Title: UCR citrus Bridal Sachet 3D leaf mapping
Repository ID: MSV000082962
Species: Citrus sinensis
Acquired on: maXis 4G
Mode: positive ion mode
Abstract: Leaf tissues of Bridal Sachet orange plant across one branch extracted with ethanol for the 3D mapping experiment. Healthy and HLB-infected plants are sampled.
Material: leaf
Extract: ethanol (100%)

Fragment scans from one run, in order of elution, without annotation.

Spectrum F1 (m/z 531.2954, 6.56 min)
[137.094 (6); 145.128 (13); 203.165 (8); 204.899 (6); 233.190 (8); 247.132 (12); 277.222 (6); 299.112 (6); 304.909 (7); 331.929 (7); 333.184 (9); 337.074 (5); 343.033 (6); 359.203 (5); 443.387 (7); 491.117 (6); 509.043 (5); 511.385 (10); 515.367 (19); 528.417 (11); 529.331 (12); 531.299 (100)]

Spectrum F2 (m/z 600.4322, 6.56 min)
[99.042 (14); 101.056 (100); 102.069 (10); 115.076 (15); 117.089 (28); 149.056 (14); 160.109 (11); 175.131 (15); 217.138 (29); 285.076 (11); 289.186 (18); 313.957 (21); 321.014 (10); 369.932 (13); 409.070 (12); 417.992 (10); 448.478 (10); 489.184 (10); 506.020 (12); 555.411 (10); 598.414 (11); 600.429 (19)]

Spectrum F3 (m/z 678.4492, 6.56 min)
[207.033 (8); 207.137 (5); 239.003 (5); 243.094 (7); 325.141 (5); 353.161 (4); 378.190 (5); 501.295 (4); 509.036 (4); 529.949 (4); 544.949 (5); 553.332 (7); 562.365 (5); 579.032 (8); 581.098 (4); 674.875 (5); 674.952 (4); 675.082 (5); 675.432 (11); 676.379 (6); 676.867 (5); 678.451 (100)]

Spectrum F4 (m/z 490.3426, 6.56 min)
[93.066 (61); 107.068 (46); 125.094 (46); 133.084 (54); 147.086 (52); 149.019 (50); 159.118 (52); 253.113 (46); 267.150 (57); 274.069 (50); 324.945 (52); 353.309 (87); 390.713 (63); 399.044 (80); 435.047 (50); 462.274 (74); 471.335 (100); 473.299 (65); 473.353 (67); 488.326 (70); 488.366 (48); 488.426 (61)]

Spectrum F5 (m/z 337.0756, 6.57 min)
[123.102 (2); 144.104 (4); 163.107 (3); 196.034 (3); 223.018 (3); 224.994 (3); 226.053 (2); 228.040 (2); 233.201 (3); 244.991 (2); 251.025 (3); 265.129 (5); 283.036 (2); 287.959 (3); 296.158 (4); 299.057 (5); 302.064 (2); 313.940 (2); 320.248 (3); 335.064 (3); 335.220 (2); 337.077 (100)]

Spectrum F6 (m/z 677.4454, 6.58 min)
[120.098 (2); 175.128 (1); 178.075 (1); 223.136 (1); 230.070 (1); 231.161 (1); 324.163 (1); 356.975 (2); 420.174 (1); 441.119 (2); 451.208 (2); 502.797 (1); 523.704 (1); 534.073 (2); 536.535 (1); 541.302 (1); 599.036 (1); 605.562 (2); 642.782 (1); 674.509 (5); 675.419 (5); 677.447 (100)]

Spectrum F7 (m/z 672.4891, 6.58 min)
[99.076 (6); 115.069 (12); 117.089 (29); 175.133 (11); 220.936 (5); 233.189 (6); 259.120 (10); 288.153 (8); 291.220 (6); 335.151 (5); 365.253 (6); 383.253 (5); 384.060 (5); 407.301 (5); 541.003 (5); 545.352 (5); 611.678 (7); 646.020 (7); 657.470 (5); 669.417 (20); 670.420 (11); 672.496 (100)]

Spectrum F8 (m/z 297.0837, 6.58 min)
[109.063 (4); 177.166 (4); 191.004 (6); 203.014 (6); 209.013 (11); 210.008 (4); 223.029 (8); 225.043 (55); 226.044 (15); 227.024 (18); 229.001 (8); 265.020 (8); 266.021 (5); 267.000 (41); 268.010 (7); 276.998 (4); 280.789 (5); 281.054 (25); 283.033 (100); 284.032 (16); 285.027 (8); 297.086 (6)]

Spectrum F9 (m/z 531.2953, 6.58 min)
[80.942 (7); 87.081 (8); 100.068 (8); 117.089 (7); 130.104 (10); 165.090 (8); 211.129 (6); 253.111 (7); 277.215 (8); 281.081 (10); 310.194 (7); 317.034 (10); 317.085 (7); 391.472 (13); 403.251 (8); 406.986 (10); 476.223 (11); 506.945 (9); 508.235 (10); 515.358 (13); 529.188 (7); 531.297 (100)]

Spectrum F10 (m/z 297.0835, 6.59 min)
[91.052 (3); 181.053 (3); 191.001 (6); 207.035 (6); 209.012 (26); 223.026 (8); 225.045 (74); 226.043 (10); 227.029 (9); 229.000 (4); 248.989 (7); 265.021 (20); 267.001 (42); 268.000 (9); 268.997 (10); 281.024 (4); 281.052 (50); 282.056 (6); 283.031 (100); 284.034 (24); 285.024 (10); 297.085 (20)]

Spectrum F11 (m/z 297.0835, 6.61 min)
[91.052 (5); 186.036 (5); 191.003 (5); 207.034 (6); 209.011 (6); 223.031 (8); 225.042 (58); 227.020 (6); 227.047 (7); 229.000 (8); 265.022 (26); 266.016 (7); 267.001 (57); 268.001 (13); 268.992 (8); 281.055 (52); 282.049 (12); 283.031 (100); 284.029 (24); 285.028 (9); 295.196 (5); 297.085 (21)]

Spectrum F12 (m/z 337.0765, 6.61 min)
[187.033 (2); 195.023 (3); 196.025 (6); 197.035 (3); 212.982 (2); 219.059 (2); 223.065 (2); 225.055 (3); 227.042 (4); 228.015 (2); 230.019 (3); 245.003 (4); 270.066 (2); 293.212 (2); 299.065 (5); 301.999 (3); 302.982 (3); 325.067 (2); 335.033 (2); 335.073 (3); 335.194 (4); 337.076 (100)]

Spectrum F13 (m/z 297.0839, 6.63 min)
[105.030 (11); 111.104 (10); 125.982 (9); 158.926 (9); 168.042 (10); 194.996 (16); 209.008 (28); 221.011 (14); 223.030 (14); 225.042 (47); 227.018 (8); 248.956 (9); 248.992 (31); 265.021 (23); 267.001 (100); 268.978 (10); 281.055 (38); 282.349 (12); 283.030 (42); 283.070 (11); 285.036 (12); 295.185 (9)]

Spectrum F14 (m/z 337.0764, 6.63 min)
[135.113 (2); 148.995 (2); 149.006 (3); 180.884 (2); 187.149 (2); 195.044 (7); 225.062 (5); 243.003 (3); 245.099 (2); 278.981 (3); 299.063 (7); 300.088 (2); 301.215 (3); 314.121 (4); 321.259 (4); 335.159 (3); 337.078 (100)]

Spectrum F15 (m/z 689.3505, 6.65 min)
[91.049 (6); 271.089 (5); 279.109 (6); 281.170 (6); 353.174 (6); 367.195 (6); 399.095 (6); 423.188 (5); 445.048 (5); 465.212 (14); 489.172 (6); 508.957 (6); 596.271 (5); 602.064 (6); 647.815 (7); 669.412 (6); 686.280 (5); 686.356 (7); 686.475 (9); 686.844 (7); 687.416 (6); 689.349 (100)]

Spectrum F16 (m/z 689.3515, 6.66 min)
[115.072 (5); 122.064 (2); 133.101 (4); 135.112 (2); 149.013 (3); 171.115 (3); 175.141 (3); 233.122 (3); 282.179 (5); 292.168 (3); 351.106 (3); 366.861 (3); 429.046 (3); 465.234 (7); 488.316 (2); 542.850 (3); 559.236 (3); 606.776 (3); 648.270 (2); 685.737 (3); 686.844 (2); 689.352 (100)]

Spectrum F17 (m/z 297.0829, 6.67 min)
[133.063 (29); 177.099 (20); 225.040 (27); 233.936 (43); 255.265 (19); 267.003 (91); 268.010 (27); 282.066 (56); 283.030 (100); 291.063 (17); 292.078 (23)]

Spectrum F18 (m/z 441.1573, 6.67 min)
[96.047 (10); 110.108 (8); 163.081 (9); 165.049 (13); 195.080 (8); 283.061 (9); 285.037 (16); 300.067 (10); 314.035 (20); 315.087 (9); 315.311 (9); 343.083 (71); 344.088 (100); 353.159 (10); 373.049 (10); 396.937 (11); 403.157 (9); 411.074 (9); 427.299 (10); 439.134 (13); 439.191 (12); 441.152 (33)]

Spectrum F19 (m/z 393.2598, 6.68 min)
[119.083 (7); 163.015 (6); 195.010 (3); 231.108 (4); 289.177 (6); 339.091 (6); 346.977 (4); 353.166 (6); 376.969 (7); 386.241 (4); 393.263 (100)]

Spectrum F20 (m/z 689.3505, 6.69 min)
[219.121 (12); 223.125 (10); 248.978 (8); 258.085 (8); 277.079 (8); 297.918 (7); 301.219 (13); 355.013 (10); 360.091 (10); 365.173 (10); 406.027 (8); 444.860 (9); 465.216 (7); 465.237 (11); 465.275 (8); 466.211 (13); 483.845 (7); 487.169 (7); 512.920 (8); 550.084 (6); 671.502 (7); 689.350 (100)]

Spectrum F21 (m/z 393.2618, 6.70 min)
[97.025 (6); 129.068 (6); 172.992 (5); 207.038 (5); 208.981 (10); 213.963 (5); 236.902 (7); 285.097 (5); 327.921 (5); 333.143 (6); 339.253 (6); 345.164 (7); 347.159 (9); 371.057 (6); 375.250 (3); 377.352 (8); 381.167 (5); 391.058 (7); 391.219 (8); 393.262 (100)]

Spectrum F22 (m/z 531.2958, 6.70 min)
[163.136 (5); 247.080 (6); 251.132 (4); 290.226 (8); 308.062 (4); 317.222 (6); 345.160 (5); 349.260 (4); 391.677 (5); 393.259 (7); 400.805 (4); 403.241 (10); 435.193 (5); 436.056 (4); 510.772 (5); 515.248 (5); 515.352 (26); 525.839 (6); 528.271 (7); 529.337 (7); 529.544 (9); 531.296 (100)]

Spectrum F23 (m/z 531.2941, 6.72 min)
[103.036 (8); 105.060 (11); 119.081 (8); 121.061 (17); 195.119 (10); 209.117 (8); 228.058 (9); 247.055 (11); 277.055 (9); 335.208 (8); 403.233 (8); 438.871 (11); 464.252 (13); 466.054 (9); 487.900 (9); 497.787 (14); 504.975 (9); 511.378 (12); 515.366 (25); 516.353 (15); 529.370 (9); 531.294 (100)]

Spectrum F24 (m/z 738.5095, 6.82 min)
[91.038 (3); 129.022 (3); 134.100 (3); 159.115 (3); 177.110 (5); 231.206 (3); 255.064 (3); 271.160 (4); 308.890 (3); 328.084 (3); 349.175 (3); 350.902 (3); 388.868 (3); 473.302 (3); 548.993 (3); 559.356 (3); 561.205 (3); 642.319 (3); 719.524 (4); 735.510 (3); 736.502 (3); 738.508 (100)]

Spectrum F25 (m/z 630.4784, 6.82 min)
[117.090 (15); 175.132 (29); 233.175 (13); 303.023 (11); 333.177 (13); 343.849 (12); 351.190 (15); 371.321 (12); 374.116 (11); 384.935 (14); 425.768 (17); 434.003 (15); 447.041 (11); 454.869 (15); 505.269 (11); 536.127 (13); 545.316 (12); 560.374 (11); 567.687 (13); 611.364 (13); 627.405 (27); 630.480 (100)]

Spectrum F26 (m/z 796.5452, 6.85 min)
[87.038 (19); 89.053 (20); 91.052 (14); 133.090 (12); 218.064 (11); 221.138 (14); 223.153 (12); 231.090 (13); 233.185 (14); 299.184 (12); 303.121 (12); 309.058 (12); 337.122 (15); 378.071 (13); 397.177 (15); 605.168 (12); 657.832 (15); 749.174 (14); 779.512 (30); 793.415 (19); 794.476 (12); 796.545 (100)]

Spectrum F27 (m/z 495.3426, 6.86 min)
[103.039 (10); 133.082 (27); 173.097 (17); 177.115 (19); 178.117 (14); 199.130 (13); 210.118 (14); 221.139 (34); 232.123 (10); 254.145 (11); 265.175 (10); 274.186 (10); 282.184 (14); 305.159 (13); 385.905 (11); 397.240 (15); 437.238 (20); 451.240 (11); 478.347 (10); 483.781 (9); 490.834 (9); 493.316 (100)]

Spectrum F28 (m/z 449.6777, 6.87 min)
[76.034 (11); 84.040 (20); 130.048 (51); 166.097 (4); 177.037 (9); 243.033 (4); 252.096 (7); 323.734 (5); 345.741 (5); 365.159 (5); 411.661 (6); 412.172 (7); 413.154 (8); 418.173 (7); 421.216 (4); 433.664 (5); 434.168 (6); 434.289 (7); 441.168 (10); 441.667 (10); 442.172 (9); 449.677 (100)]

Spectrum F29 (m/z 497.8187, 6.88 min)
[89.055 (100); 124.081 (16); 133.083 (70); 177.112 (69); 188.103 (42); 199.092 (16); 210.118 (19); 221.137 (22); 232.128 (23); 271.698 (16); 283.169 (20); 303.224 (18); 305.172 (15); 326.735 (17); 378.189 (16); 415.258 (18); 437.232 (22); 478.304 (16); 482.269 (23); 489.305 (25); 489.809 (31); 497.823 (36)]

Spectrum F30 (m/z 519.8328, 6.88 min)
[87.037 (26); 89.054 (79); 133.083 (84); 134.086 (26); 166.089 (40); 177.112 (69); 199.124 (39); 210.117 (60); 221.137 (100); 232.131 (62); 243.153 (97); 254.143 (29); 265.169 (49); 276.156 (38); 298.163 (32); 302.222 (25); 345.742 (25); 348.217 (31); 393.201 (25); 415.262 (42); 509.346 (55); 511.320 (57)]

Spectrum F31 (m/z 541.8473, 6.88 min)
[89.057 (59); 133.083 (100); 147.078 (37); 155.097 (31); 175.097 (26); 177.112 (91); 188.103 (22); 210.115 (30); 219.116 (22); 232.139 (40); 243.132 (20); 254.144 (48); 265.167 (22); 295.692 (18); 303.225 (19); 393.214 (22); 481.265 (33); 530.862 (26); 533.333 (21); 533.832 (22); 539.358 (25); 541.850 (21)]

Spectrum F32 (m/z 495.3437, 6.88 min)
[89.055 (24); 102.063 (15); 177.108 (54); 188.102 (17); 189.103 (18); 191.102 (45); 199.120 (15); 304.839 (17); 305.171 (22); 315.699 (17); 320.988 (16); 331.178 (21); 348.216 (25); 377.200 (18); 384.034 (15); 475.343 (19); 478.309 (14); 481.259 (20); 485.260 (18); 487.843 (15); 489.785 (15); 493.315 (100)]

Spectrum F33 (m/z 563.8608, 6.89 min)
[89.056 (57); 120.999 (15); 133.084 (100); 146.105 (14); 155.100 (25); 177.113 (57); 188.102 (26); 199.129 (27); 210.113 (25); 221.141 (21); 232.132 (16); 252.167 (22); 254.144 (20); 265.163 (22); 283.181 (22); 370.229 (16); 459.310 (14); 481.258 (19); 547.336 (20); 552.870 (31); 561.367 (19); 563.853 (39)]

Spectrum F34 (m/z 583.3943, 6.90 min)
[87.039 (16); 89.055 (41); 115.051 (12); 131.065 (15); 133.078 (19); 133.094 (21); 134.085 (14); 174.136 (14); 177.109 (27); 188.103 (17); 210.118 (22); 221.140 (34); 230.169 (14); 252.163 (13); 265.175 (14); 276.147 (17); 282.179 (14); 293.202 (13); 393.210 (14); 437.247 (17); 574.880 (38); 581.369 (100)]

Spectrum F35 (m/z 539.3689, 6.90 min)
[91.051 (14); 133.088 (36); 145.119 (14); 175.132 (15); 177.111 (38); 200.097 (13); 210.116 (20); 232.124 (18); 233.128 (14); 271.092 (13); 305.162 (13); 306.165 (14); 346.748 (17); 357.163 (14); 367.759 (15); 479.242 (13); 489.508 (25); 498.345 (13); 506.530 (16); 507.510 (22); 516.775 (16); 537.335 (100)]

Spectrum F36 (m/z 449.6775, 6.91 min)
[76.032 (22); 84.039 (29); 130.047 (90); 177.031 (9); 213.099 (9); 243.042 (14); 252.100 (18); 259.107 (14); 282.102 (8); 289.121 (7); 300.155 (8); 348.768 (7); 361.670 (8); 379.154 (9); 385.172 (7); 394.734 (7); 418.150 (11); 419.667 (21); 420.155 (8); 428.176 (10); 441.165 (10); 449.679 (100)]

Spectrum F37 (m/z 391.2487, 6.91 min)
[111.042 (5); 114.994 (7); 145.056 (8); 196.900 (6); 219.116 (6); 265.040 (7); 277.095 (8); 285.095 (6); 290.147 (5); 296.116 (8); 299.168 (6); 316.104 (8); 328.099 (7); 338.655 (6); 343.186 (5); 352.858 (5); 355.180 (11); 357.086 (5); 359.082 (9); 388.714 (6); 389.129 (21); 391.249 (100)]

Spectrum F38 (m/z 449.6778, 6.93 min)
[84.037 (14); 99.091 (9); 103.066 (16); 130.049 (100); 136.924 (9); 228.973 (9); 243.046 (16); 252.962 (10); 264.993 (9); 276.159 (11); 315.205 (12); 333.185 (15); 338.851 (10); 380.658 (11); 412.151 (12); 416.167 (12); 429.178 (17); 430.185 (9); 437.244 (16); 441.680 (12); 447.201 (9); 449.684 (70)]

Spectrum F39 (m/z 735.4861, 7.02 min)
[121.068 (4); 133.089 (4); 175.124 (4); 248.999 (3); 251.067 (3); 281.173 (4); 313.138 (4); 327.118 (3); 327.234 (3); 338.953 (3); 344.663 (4); 377.987 (4); 431.159 (4); 449.256 (4); 493.106 (5); 501.008 (4); 669.085 (4); 677.443 (4); 718.486 (4); 733.472 (7); 733.542 (4); 735.488 (100)]

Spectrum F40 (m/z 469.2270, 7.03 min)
[81.069 (9); 111.039 (8); 170.992 (8); 177.015 (11); 184.000 (9); 195.148 (8); 243.089 (8); 255.083 (8); 295.136 (9); 299.117 (30); 309.188 (13); 322.114 (15); 331.136 (12); 334.177 (8); 352.187 (10); 390.691 (10); 448.322 (8); 460.222 (100); 460.721 (24); 461.228 (21); 464.811 (8); 469.228 (59)]

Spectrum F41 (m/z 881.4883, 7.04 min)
[105.068 (19); 121.100 (12); 145.100 (13); 147.109 (11); 173.135 (17); 207.138 (17); 241.194 (11); 259.204 (81); 281.173 (46); 333.241 (74); 471.242 (12); 529.406 (15); 539.373 (100); 539.488 (11); 540.380 (42); 557.392 (97); 558.387 (41); 701.442 (13); 702.421 (15); 793.431 (12); 794.436 (15); 879.508 (23)]

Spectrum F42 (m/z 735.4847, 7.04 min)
[117.087 (3); 143.085 (2); 175.134 (4); 182.963 (3); 251.093 (2); 271.073 (3); 296.071 (2); 392.831 (2); 401.232 (2); 435.175 (3); 447.280 (2); 569.359 (2); 573.381 (3); 606.039 (2); 614.566 (2); 653.197 (2); 693.023 (3); 731.561 (2); 731.938 (2); 732.550 (4); 733.559 (3); 735.488 (100)]

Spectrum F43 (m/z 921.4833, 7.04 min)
[212.916 (9); 232.918 (8); 245.942 (12); 247.932 (25); 259.932 (7); 319.926 (12); 320.928 (10); 321.912 (8); 341.934 (12); 404.265 (8); 453.942 (8); 540.378 (19); 543.960 (8); 545.963 (9); 558.380 (8); 569.889 (9); 627.276 (14); 658.002 (8); 677.957 (25); 789.988 (27); 843.118 (8); 921.479 (100)]

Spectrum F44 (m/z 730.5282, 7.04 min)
[99.079 (14); 117.090 (13); 157.121 (15); 159.097 (19); 165.070 (22); 169.020 (14); 173.039 (18); 221.132 (14); 275.074 (19); 301.042 (15); 325.971 (16); 357.141 (17); 383.962 (15); 398.036 (13); 440.828 (14); 448.483 (13); 491.151 (13); 521.296 (18); 715.514 (22); 727.115 (17); 727.393 (15); 730.520 (100)]

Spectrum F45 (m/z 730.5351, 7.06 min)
[87.039 (9); 116.072 (8); 117.088 (13); 175.135 (25); 177.121 (14); 229.076 (8); 231.160 (13); 239.037 (9); 307.217 (9); 349.283 (16); 356.131 (16); 357.014 (8); 407.297 (9); 435.275 (8); 461.838 (9); 491.159 (11); 560.782 (12); 571.279 (11); 572.573 (15); 636.235 (8); 674.597 (10); 730.535 (100)]

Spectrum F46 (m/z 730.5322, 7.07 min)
[115.075 (22); 117.085 (11); 173.115 (6); 175.128 (12); 233.179 (11); 286.124 (5); 292.223 (5); 349.265 (4); 398.882 (7); 403.204 (5); 407.119 (5); 425.128 (4); 516.810 (7); 523.387 (6); 523.740 (4); 554.712 (4); 573.394 (4); 712.314 (4); 713.510 (6); 713.538 (6); 715.548 (5); 730.536 (100)]

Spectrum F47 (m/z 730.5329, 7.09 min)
[95.083 (11); 115.075 (26); 117.088 (10); 160.144 (9); 173.114 (11); 173.133 (9); 233.167 (11); 367.287 (11); 396.138 (9); 408.222 (11); 423.289 (9); 475.368 (11); 481.038 (13); 520.395 (12); 523.390 (19); 555.370 (14); 567.213 (10); 570.060 (11); 580.274 (10); 656.201 (9); 727.410 (11); 730.532 (100)]

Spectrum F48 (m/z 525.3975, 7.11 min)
[88.036 (4); 101.094 (13); 117.089 (10); 130.998 (5); 202.999 (4); 233.175 (6); 234.178 (8); 275.160 (100); 276.168 (19); 291.221 (4); 331.064 (6); 344.004 (5); 347.092 (4); 366.171 (5); 376.356 (5); 396.699 (5); 404.175 (7); 412.154 (4); 430.011 (5); 437.210 (5); 444.225 (6); 468.219 (4)]

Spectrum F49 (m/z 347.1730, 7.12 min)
[97.023 (7); 131.004 (7); 149.009 (10); 149.031 (7); 156.036 (17); 175.027 (9); 175.120 (13); 183.089 (6); 191.038 (11); 214.141 (10); 228.056 (10); 237.062 (6); 257.105 (8); 261.035 (9); 266.145 (11); 305.192 (7); 311.064 (29); 311.179 (8); 312.290 (6); 313.291 (11); 331.206 (17); 347.172 (100)]

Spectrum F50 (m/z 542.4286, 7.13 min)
[101.050 (9); 101.093 (16); 117.085 (58); 163.116 (9); 165.051 (10); 175.133 (26); 209.077 (11); 233.175 (12); 292.210 (13); 313.099 (9); 334.118 (14); 429.074 (12); 468.375 (9); 486.697 (10); 498.725 (13); 525.397 (15); 525.435 (12); 527.413 (15); 534.319 (12); 539.244 (13); 540.403 (11); 542.432 (100)]

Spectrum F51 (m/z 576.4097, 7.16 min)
[89.055 (14); 133.079 (13); 149.093 (9); 177.107 (13); 187.091 (12); 213.129 (10); 233.189 (23); 234.192 (10); 256.966 (9); 277.218 (17); 299.165 (14); 301.156 (12); 330.805 (13); 372.223 (9); 412.887 (10); 417.031 (12); 440.057 (10); 447.255 (16); 518.187 (14); 559.353 (24); 559.382 (23); 576.415 (100)]

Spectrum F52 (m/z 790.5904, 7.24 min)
[117.091 (60); 140.081 (15); 175.137 (25); 177.144 (12); 185.153 (10); 253.091 (15); 280.010 (12); 349.273 (13); 404.863 (13); 451.977 (11); 477.302 (9); 496.225 (9); 524.393 (16); 607.219 (9); 610.739 (10); 618.357 (9); 665.094 (11); 773.544 (15); 774.544 (15); 775.575 (15); 785.257 (10); 790.586 (100)]

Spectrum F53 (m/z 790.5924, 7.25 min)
[117.090 (17); 119.113 (7); 175.129 (17); 233.163 (11); 233.210 (7); 275.204 (7); 281.190 (9); 291.217 (9); 292.231 (19); 315.241 (7); 345.199 (7); 349.251 (12); 400.255 (7); 435.259 (10); 436.907 (7); 487.323 (8); 620.632 (8); 654.872 (8); 773.544 (10); 774.582 (9); 787.360 (10); 790.589 (100)]

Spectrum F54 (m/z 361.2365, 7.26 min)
[205.063 (7); 221.095 (9); 266.953 (5); 271.009 (10); 292.964 (5); 293.200 (7); 315.089 (13); 355.927 (4); 358.879 (4); 359.099 (9); 359.238 (10); 361.240 (100)]

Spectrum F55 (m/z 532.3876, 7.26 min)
[89.056 (12); 133.083 (21); 147.077 (10); 149.008 (14); 175.103 (12); 203.104 (12); 211.105 (11); 233.181 (10); 234.198 (23); 255.148 (12); 285.100 (11); 288.201 (12); 297.096 (14); 377.747 (17); 404.201 (10); 413.069 (13); 463.207 (12); 473.118 (10); 495.273 (10); 515.358 (45); 516.373 (15); 532.392 (100)]

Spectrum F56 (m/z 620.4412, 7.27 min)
[83.083 (9); 89.058 (12); 133.082 (21); 205.091 (7); 235.205 (9); 237.141 (8); 241.030 (7); 269.008 (8); 277.211 (14); 320.676 (8); 322.878 (9); 327.008 (8); 354.189 (8); 396.124 (9); 460.507 (8); 584.373 (8); 603.416 (11); 604.383 (12); 605.445 (12); 617.374 (21); 618.381 (16); 620.443 (100)]

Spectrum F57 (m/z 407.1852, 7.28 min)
[81.028 (9); 105.044 (7); 158.931 (7); 175.129 (9); 188.877 (8); 194.939 (9); 231.033 (9); 235.072 (7); 240.972 (9); 246.120 (7); 299.106 (7); 320.978 (7); 324.666 (9); 335.185 (9); 347.094 (7); 355.167 (8); 367.185 (7); 385.209 (8); 389.225 (7); 404.759 (9); 405.263 (80); 407.185 (100)]

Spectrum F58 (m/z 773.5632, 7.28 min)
[80.944 (14); 117.088 (100); 173.113 (11); 175.135 (82); 176.048 (17); 180.080 (12); 189.127 (14); 207.135 (11); 225.085 (13); 233.174 (24); 278.221 (13); 290.757 (11); 291.215 (37); 291.338 (12); 349.261 (28); 435.243 (12); 503.787 (15); 573.400 (18); 576.328 (13); 636.058 (12); 770.413 (12); 771.455 (15)]

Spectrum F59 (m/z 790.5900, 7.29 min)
[117.090 (32); 118.098 (7); 175.132 (17); 203.169 (6); 208.139 (6); 233.179 (10); 251.139 (6); 273.159 (6); 281.180 (11); 291.210 (12); 326.086 (7); 349.265 (16); 408.283 (8); 520.148 (7); 556.360 (15); 573.364 (8); 730.197 (7); 752.458 (6); 773.568 (8); 775.069 (7); 775.562 (9); 790.589 (100)]

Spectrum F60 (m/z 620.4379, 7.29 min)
[122.061 (9); 165.071 (14); 233.190 (27); 267.084 (9); 267.940 (11); 275.216 (9); 277.217 (13); 287.080 (9); 381.658 (11); 408.148 (10); 409.853 (9); 424.139 (8); 491.296 (9); 579.783 (12); 591.243 (17); 603.415 (54); 604.416 (14); 605.415 (14); 617.372 (51); 618.384 (23); 618.486 (9); 620.442 (100)]

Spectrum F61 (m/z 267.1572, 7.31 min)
[93.067 (5); 95.077 (8); 97.062 (16); 133.097 (10); 135.111 (9); 166.990 (10); 179.102 (12); 193.121 (9); 194.057 (10); 223.173 (10); 247.086 (8); 250.926 (9); 267.157 (100)]

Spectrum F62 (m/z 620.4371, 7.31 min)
[87.031 (15); 89.055 (21); 121.057 (12); 133.088 (25); 177.112 (17); 198.017 (13); 233.187 (19); 247.945 (12); 265.163 (12); 277.221 (24); 317.692 (12); 330.859 (12); 359.085 (13); 376.188 (12); 392.121 (13); 470.867 (13); 507.685 (12); 603.416 (46); 604.410 (26); 617.371 (36); 618.366 (35); 620.443 (100)]

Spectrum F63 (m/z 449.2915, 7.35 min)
[173.134 (10); 177.115 (7); 250.937 (7); 259.094 (7); 263.097 (7); 264.931 (6); 265.160 (9); 291.138 (7); 306.967 (7); 312.838 (7); 345.203 (7); 367.035 (6); 379.033 (9); 379.228 (6); 386.064 (8); 393.271 (7); 411.089 (9); 412.009 (7); 412.968 (10); 440.228 (7); 447.263 (13); 449.290 (100)]
